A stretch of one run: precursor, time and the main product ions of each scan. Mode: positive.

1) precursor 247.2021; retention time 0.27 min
95.054 ... 34;
104.103 ... 999;
105.119 ... 32;
116.066 ... 32;
128.034 ... 51;
130.084 ... 68;
133.056 ... 70;
135.066 ... 32;
144.099 ... 40;
146.115 ... 34;
149.008 ... 30;
159.077 ... 37;
173.018 ... 37;
174.038 ... 132;
178.012 ... 30;
223.009 ... 36;
229.129 ... 30;
229.154 ... 40;
231.042 ... 41;
247.206 ... 98

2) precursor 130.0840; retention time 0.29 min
82.061 ... 10;
84.037 ... 26;
84.076 ... 296;
130.084 ... 999

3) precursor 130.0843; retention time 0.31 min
84.040 ... 22;
84.077 ... 321;
85.062 ... 16;
85.079 ... 12;
111.002 ... 24;
128.023 ... 14;
130.083 ... 999

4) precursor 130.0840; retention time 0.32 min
83.030 ... 26;
84.041 ... 132;
84.076 ... 354;
85.023 ... 28;
85.042 ... 32;
103.035 ... 45;
119.033 ... 28;
130.084 ... 999

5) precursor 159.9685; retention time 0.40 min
90.945 ... 387;
98.979 ... 371;
107.941 ... 451;
113.963 ... 403;
129.057 ... 371;
130.967 ... 306;
133.016 ... 355;
133.952 ... 451;
141.958 ... 451;
159.968 ... 999

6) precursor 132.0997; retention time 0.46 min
84.952 ... 46;
86.063 ... 54;
86.091 ... 999;
130.023 ... 127;
132.100 ... 600

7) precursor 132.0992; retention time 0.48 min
75.029 ... 113;
86.092 ... 999;
132.099 ... 221

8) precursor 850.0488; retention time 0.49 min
138.106 ... 84;
145.060 ... 173;
156.083 ... 114;
221.949 ... 89;
233.981 ... 84;
243.938 ... 148;
245.937 ... 89;
247.934 ... 139;
258.098 ... 114;
317.934 ... 163;
359.939 ... 148;
365.201 ... 134;
386.086 ... 99;
389.049 ... 89;
472.847 ... 84;
502.757 ... 84;
518.870 ... 119;
536.965 ... 99;
565.003 ... 114;
650.867 ... 84;
675.989 ... 188;
693.985 ... 94;
700.771 ... 89;
704.774 ... 114;
737.061 ... 89;
807.987 ... 999;
809.032 ... 282;
850.042 ... 143

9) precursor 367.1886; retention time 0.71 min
115.051 ... 85;
117.057 ... 77;
129.047 ... 116;
132.080 ... 101;
154.929 ... 77;
159.070 ... 74;
160.040 ... 74;
160.073 ... 678;
161.073 ... 70;
178.047 ... 74;
207.049 ... 101;
231.051 ... 116;
243.044 ... 62;
268.985 ... 81;
269.871 ... 70;
270.917 ... 93;
270.943 ... 70;
296.984 ... 147;
321.023 ... 105;
322.129 ... 62;
323.127 ... 81;
365.102 ... 74;
365.126 ... 77;
367.191 ... 999

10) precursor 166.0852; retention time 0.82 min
84.958 ... 72;
87.039 ... 65;
103.053 ... 62;
116.965 ... 157;
120.079 ... 999;
149.060 ... 157;
161.992 ... 62;
166.083 ... 595

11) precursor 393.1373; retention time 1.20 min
105.027 ... 58;
143.028 ... 123;
160.072 ... 123;
164.034 ... 90;
165.037 ... 66;
168.099 ... 74;
175.063 ... 66;
197.008 ... 136;
221.995 ... 74;
231.087 ... 103;
234.075 ... 95;
238.035 ... 115;
239.013 ... 99;
239.065 ... 86;
246.073 ... 103;
246.094 ... 132;
255.097 ... 53;
282.016 ... 58;
289.080 ... 78;
317.020 ... 58;
319.035 ... 70;
334.046 ... 90;
343.033 ... 90;
371.021 ... 123;
375.132 ... 95;
391.074 ... 74;
391.142 ... 62;
393.138 ... 999

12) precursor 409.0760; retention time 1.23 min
85.026 ... 73;
96.044 ... 128;
105.032 ... 179;
120.959 ... 69;
127.033 ... 40;
141.084 ... 69;
145.027 ... 73;
145.045 ... 69;
153.018 ... 109;
162.052 ... 91;
163.070 ... 102;
177.055 ... 481;
199.028 ... 321;
200.056 ... 113;
205.090 ... 58;
221.094 ... 58;
233.025 ... 368;
250.995 ... 62;
255.002 ... 69;
259.008 ... 80;
261.051 ... 62;
309.032 ... 66;
321.008 ... 44;
325.005 ... 73;
368.981 ... 58;
387.004 ... 80;
407.235 ... 117;
409.077 ... 999

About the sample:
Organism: Citrus sinensis
MS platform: maXis 4G
Extract: ethanol (100%)
Material: leaf
Title: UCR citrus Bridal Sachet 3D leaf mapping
